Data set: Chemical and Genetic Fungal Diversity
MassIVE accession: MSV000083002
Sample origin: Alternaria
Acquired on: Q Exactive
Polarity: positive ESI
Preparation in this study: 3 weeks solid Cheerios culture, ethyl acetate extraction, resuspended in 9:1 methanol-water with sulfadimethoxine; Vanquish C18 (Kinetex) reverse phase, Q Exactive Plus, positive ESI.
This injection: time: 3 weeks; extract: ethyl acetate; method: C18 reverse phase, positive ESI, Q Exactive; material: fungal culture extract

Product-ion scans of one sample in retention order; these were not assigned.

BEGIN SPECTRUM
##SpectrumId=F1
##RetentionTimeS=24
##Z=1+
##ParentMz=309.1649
MZ=95.0493|INT=4
MZ=127.0727|INT=25
MZ=136.0619|INT=100
MZ=139.0728|INT=98
MZ=151.0728|INT=63
MZ=171.0990|INT=18
MZ=183.0991|INT=23
MZ=230.9825|INT=4
MZ=245.0473|INT=4
MZ=268.1043|INT=16
END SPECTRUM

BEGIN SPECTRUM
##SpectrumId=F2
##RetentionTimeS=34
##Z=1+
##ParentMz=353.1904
MZ=139.0727|INT=100
MZ=151.0728|INT=88
MZ=153.0547|INT=4
MZ=153.0881|INT=4
MZ=163.0728|INT=3
MZ=171.0990|INT=21
MZ=179.0704|INT=4
MZ=183.0990|INT=43
MZ=195.0990|INT=4
MZ=289.1382|INT=4
END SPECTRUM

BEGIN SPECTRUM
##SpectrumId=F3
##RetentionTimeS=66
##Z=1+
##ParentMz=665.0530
MZ=277.0491|INT=8
MZ=295.0157|INT=6
MZ=313.0248|INT=7
MZ=343.0224|INT=100
MZ=344.0261|INT=22
MZ=345.0190|INT=67
MZ=383.1423|INT=7
MZ=440.2050|INT=16
MZ=495.2676|INT=15
MZ=496.2668|INT=25
END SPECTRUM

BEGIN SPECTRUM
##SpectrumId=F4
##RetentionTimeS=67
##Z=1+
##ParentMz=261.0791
MZ=79.0543|INT=26
MZ=95.0492|INT=88
MZ=97.0285|INT=65
MZ=107.0492|INT=37
MZ=119.0493|INT=30
MZ=135.0441|INT=66
MZ=136.0522|INT=44
MZ=139.0391|INT=71
MZ=153.0547|INT=41
MZ=261.0768|INT=100
END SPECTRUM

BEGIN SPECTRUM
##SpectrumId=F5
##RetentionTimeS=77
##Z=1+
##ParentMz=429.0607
MZ=56.9652|INT=15
MZ=184.0284|INT=6
MZ=208.0283|INT=54
MZ=214.1072|INT=6
MZ=226.0389|INT=100
MZ=244.0499|INT=7
MZ=252.0175|INT=12
MZ=270.0293|INT=14
MZ=272.0807|INT=7
MZ=341.0811|INT=10
END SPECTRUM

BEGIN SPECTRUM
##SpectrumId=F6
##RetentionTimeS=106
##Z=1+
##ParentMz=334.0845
MZ=86.0600|INT=7
MZ=158.9739|INT=8
MZ=252.0303|INT=7
MZ=270.0424|INT=74
MZ=287.0342|INT=8
MZ=288.0529|INT=85
MZ=293.0583|INT=100
MZ=294.0616|INT=11
MZ=299.0344|INT=8
MZ=311.0690|INT=23
END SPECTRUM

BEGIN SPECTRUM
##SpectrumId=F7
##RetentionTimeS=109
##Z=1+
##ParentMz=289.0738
MZ=79.0543|INT=27
MZ=95.0492|INT=50
MZ=97.0285|INT=72
MZ=107.0491|INT=19
MZ=113.0598|INT=28
MZ=137.0598|INT=18
MZ=139.0391|INT=100
MZ=179.0701|INT=18
MZ=271.0603|INT=20
MZ=289.0724|INT=64
END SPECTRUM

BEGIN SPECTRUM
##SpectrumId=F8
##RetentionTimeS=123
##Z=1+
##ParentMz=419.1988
MZ=121.0285|INT=5
MZ=161.0542|INT=8
MZ=193.0809|INT=4
MZ=205.0809|INT=89
MZ=206.0843|INT=4
MZ=237.1070|INT=23
MZ=249.1071|INT=100
MZ=250.1100|INT=6
MZ=419.1994|INT=17
END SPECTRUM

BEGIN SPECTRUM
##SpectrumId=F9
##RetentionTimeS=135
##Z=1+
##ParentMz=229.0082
MZ=56.9651|INT=2
MZ=62.9820|INT=3
MZ=67.0544|INT=3
MZ=86.0965|INT=3
MZ=103.0155|INT=18
MZ=104.9924|INT=100
MZ=109.1012|INT=4
MZ=121.0285|INT=6
MZ=147.0053|INT=54
MZ=229.0086|INT=44
END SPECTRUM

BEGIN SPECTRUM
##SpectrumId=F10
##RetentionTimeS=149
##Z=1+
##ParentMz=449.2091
MZ=121.0284|INT=6
MZ=161.0545|INT=10
MZ=173.0547|INT=35
MZ=205.0810|INT=79
MZ=217.0810|INT=18
MZ=237.1073|INT=24
MZ=249.1071|INT=69
MZ=387.1725|INT=100
MZ=388.1747|INT=12
MZ=419.2018|INT=19
END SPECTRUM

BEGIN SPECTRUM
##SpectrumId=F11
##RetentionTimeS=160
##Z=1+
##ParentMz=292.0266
MZ=130.0653|INT=7
MZ=168.9947|INT=8
MZ=227.0226|INT=6
MZ=229.0860|INT=6
MZ=257.0810|INT=27
MZ=269.0109|INT=100
MZ=270.0142|INT=6
MZ=275.0915|INT=9
MZ=287.0215|INT=33
MZ=292.0274|INT=14
END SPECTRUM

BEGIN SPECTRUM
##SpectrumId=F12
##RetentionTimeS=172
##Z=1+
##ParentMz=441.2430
MZ=151.0728|INT=28
MZ=153.0884|INT=50
MZ=165.0885|INT=66
MZ=181.0834|INT=10
MZ=183.0991|INT=44
MZ=195.0991|INT=100
MZ=215.1254|INT=5
MZ=227.1253|INT=23
MZ=345.1644|INT=23
MZ=409.2169|INT=5
END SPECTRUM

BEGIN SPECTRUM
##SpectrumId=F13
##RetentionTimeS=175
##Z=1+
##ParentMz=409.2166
MZ=86.0965|INT=13
MZ=151.0728|INT=26
MZ=153.0884|INT=19
MZ=165.0884|INT=58
MZ=183.0991|INT=22
MZ=195.0990|INT=100
MZ=196.1027|INT=4
MZ=199.1806|INT=5
MZ=227.1252|INT=21
MZ=345.0311|INT=4
END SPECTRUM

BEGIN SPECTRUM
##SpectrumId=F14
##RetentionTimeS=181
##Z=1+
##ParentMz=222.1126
MZ=97.0887|INT=28
MZ=119.0492|INT=19
MZ=135.0806|INT=30
MZ=162.0913|INT=25
MZ=163.0753|INT=22
MZ=178.1228|INT=20
MZ=180.1019|INT=44
MZ=181.0853|INT=20
MZ=205.0854|INT=24
MZ=222.1108|INT=100
END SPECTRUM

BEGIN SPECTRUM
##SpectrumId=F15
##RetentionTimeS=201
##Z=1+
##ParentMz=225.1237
MZ=80.0495|INT=19
MZ=119.0856|INT=12
MZ=121.0648|INT=20
MZ=135.0442|INT=15
MZ=136.1122|INT=55
MZ=165.0909|INT=20
MZ=182.1177|INT=100
MZ=183.1017|INT=92
MZ=184.0979|INT=41
MZ=225.1250|INT=61
END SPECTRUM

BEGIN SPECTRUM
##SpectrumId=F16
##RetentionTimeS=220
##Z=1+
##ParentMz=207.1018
MZ=84.9597|INT=34
MZ=119.0856|INT=41
MZ=133.0649|INT=22
MZ=135.0441|INT=24
MZ=137.0962|INT=25
MZ=147.0805|INT=98
MZ=165.0910|INT=92
MZ=175.0754|INT=25
MZ=179.1066|INT=23
MZ=207.0988|INT=100
END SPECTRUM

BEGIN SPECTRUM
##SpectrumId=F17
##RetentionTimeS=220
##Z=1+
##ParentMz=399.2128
MZ=86.0964|INT=23
MZ=180.1017|INT=17
MZ=198.1129|INT=15
MZ=240.1230|INT=100
MZ=295.1653|INT=15
MZ=335.1965|INT=41
MZ=339.1914|INT=18
MZ=357.2017|INT=40
MZ=381.2017|INT=40
MZ=399.2074|INT=55
END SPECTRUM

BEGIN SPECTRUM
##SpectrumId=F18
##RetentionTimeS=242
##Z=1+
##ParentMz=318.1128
MZ=181.0649|INT=5
MZ=213.1273|INT=6
MZ=241.0860|INT=15
MZ=254.0698|INT=12
MZ=272.0808|INT=100
MZ=273.0855|INT=6
MZ=290.0915|INT=28
MZ=295.0964|INT=19
MZ=299.0917|INT=22
MZ=300.0948|INT=7
END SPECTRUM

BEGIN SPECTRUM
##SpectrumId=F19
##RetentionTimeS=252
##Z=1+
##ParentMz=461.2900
MZ=85.0648|INT=27
MZ=113.0598|INT=30
MZ=123.0805|INT=40
MZ=295.2056|INT=27
MZ=383.2584|INT=28
MZ=401.2694|INT=23
MZ=407.2583|INT=32
MZ=425.2682|INT=42
MZ=443.2797|INT=56
MZ=461.2932|INT=100
END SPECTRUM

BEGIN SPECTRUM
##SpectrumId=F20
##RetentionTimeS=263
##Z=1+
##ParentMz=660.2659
MZ=99.0442|INT=15
MZ=289.0720|INT=18
MZ=334.0937|INT=13
MZ=388.1109|INT=11
MZ=515.1561|INT=24
MZ=560.1774|INT=100
MZ=561.1812|INT=22
MZ=612.2445|INT=10
MZ=629.2476|INT=76
MZ=630.2510|INT=18
END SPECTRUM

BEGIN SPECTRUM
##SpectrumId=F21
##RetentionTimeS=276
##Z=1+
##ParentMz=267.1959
MZ=81.0700|INT=28
MZ=93.0700|INT=31
MZ=95.0855|INT=34
MZ=99.0805|INT=33
MZ=109.1013|INT=36
MZ=133.1012|INT=41
MZ=139.0391|INT=37
MZ=189.1639|INT=27
MZ=231.1744|INT=67
MZ=249.1851|INT=100
END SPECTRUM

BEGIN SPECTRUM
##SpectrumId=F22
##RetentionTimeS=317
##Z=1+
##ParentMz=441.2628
MZ=81.0699|INT=25
MZ=93.0699|INT=20
MZ=95.0855|INT=23
MZ=121.1012|INT=27
MZ=123.1169|INT=18
MZ=131.0856|INT=22
MZ=159.1168|INT=22
MZ=171.1167|INT=20
MZ=381.2422|INT=24
MZ=441.2601|INT=100
END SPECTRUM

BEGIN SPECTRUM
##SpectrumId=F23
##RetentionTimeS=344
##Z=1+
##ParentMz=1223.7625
MZ=360.2253|INT=2
MZ=588.3730|INT=2
MZ=616.3666|INT=100
MZ=617.3696|INT=16
MZ=630.3819|INT=56
MZ=631.3852|INT=10
END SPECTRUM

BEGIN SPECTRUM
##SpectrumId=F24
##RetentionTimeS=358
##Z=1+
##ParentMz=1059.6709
MZ=452.2771|INT=16
MZ=453.2798|INT=2
MZ=602.3889|INT=2
MZ=630.3828|INT=100
MZ=631.3859|INT=17
END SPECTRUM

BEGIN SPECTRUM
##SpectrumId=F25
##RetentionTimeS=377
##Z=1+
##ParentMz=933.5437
MZ=104.9924|INT=60
MZ=313.2737|INT=10
MZ=407.2554|INT=100
MZ=408.2587|INT=14
MZ=429.2373|INT=61
MZ=430.2412|INT=8
MZ=448.2822|INT=13
MZ=449.2859|INT=3
MZ=489.2586|INT=68
MZ=490.2610|INT=14
END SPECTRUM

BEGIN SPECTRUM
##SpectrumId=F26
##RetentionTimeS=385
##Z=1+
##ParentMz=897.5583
MZ=236.0892|INT=9
MZ=257.1875|INT=4
MZ=434.2662|INT=8
MZ=450.2613|INT=21
MZ=451.2645|INT=4
MZ=452.2766|INT=100
MZ=453.2799|INT=17
MZ=468.2715|INT=13
MZ=469.2750|INT=2
END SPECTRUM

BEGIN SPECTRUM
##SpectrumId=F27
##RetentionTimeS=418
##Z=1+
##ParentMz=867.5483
MZ=438.2613|INT=100
MZ=439.2646|INT=16
MZ=452.2768|INT=13
MZ=453.2804|INT=2
END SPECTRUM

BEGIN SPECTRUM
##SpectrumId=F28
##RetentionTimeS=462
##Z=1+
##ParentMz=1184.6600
MZ=272.1344|INT=4
MZ=385.2181|INT=19
MZ=413.2130|INT=8
MZ=463.2892|INT=6
MZ=485.2693|INT=4
MZ=747.4011|INT=4
MZ=925.5323|INT=7
MZ=1156.6600|INT=12
MZ=1157.6636|INT=5
MZ=1184.6559|INT=100
END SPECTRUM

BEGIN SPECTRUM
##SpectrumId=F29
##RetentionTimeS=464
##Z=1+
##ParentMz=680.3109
MZ=184.0734|INT=36
MZ=364.0711|INT=14
MZ=412.1568|INT=35
MZ=421.1408|INT=14
MZ=438.1444|INT=20
MZ=465.1319|INT=100
MZ=609.2612|INT=90
MZ=610.2645|INT=19
MZ=637.2936|INT=25
MZ=680.3104|INT=45
END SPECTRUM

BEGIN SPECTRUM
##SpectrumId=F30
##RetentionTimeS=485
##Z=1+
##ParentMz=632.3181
MZ=81.0699|INT=2
MZ=161.0210|INT=4
MZ=193.0711|INT=6
MZ=194.0789|INT=29
MZ=217.0474|INT=9
MZ=353.2297|INT=6
MZ=388.1367|INT=9
MZ=438.2614|INT=63
MZ=439.2647|INT=9
MZ=632.3187|INT=100
END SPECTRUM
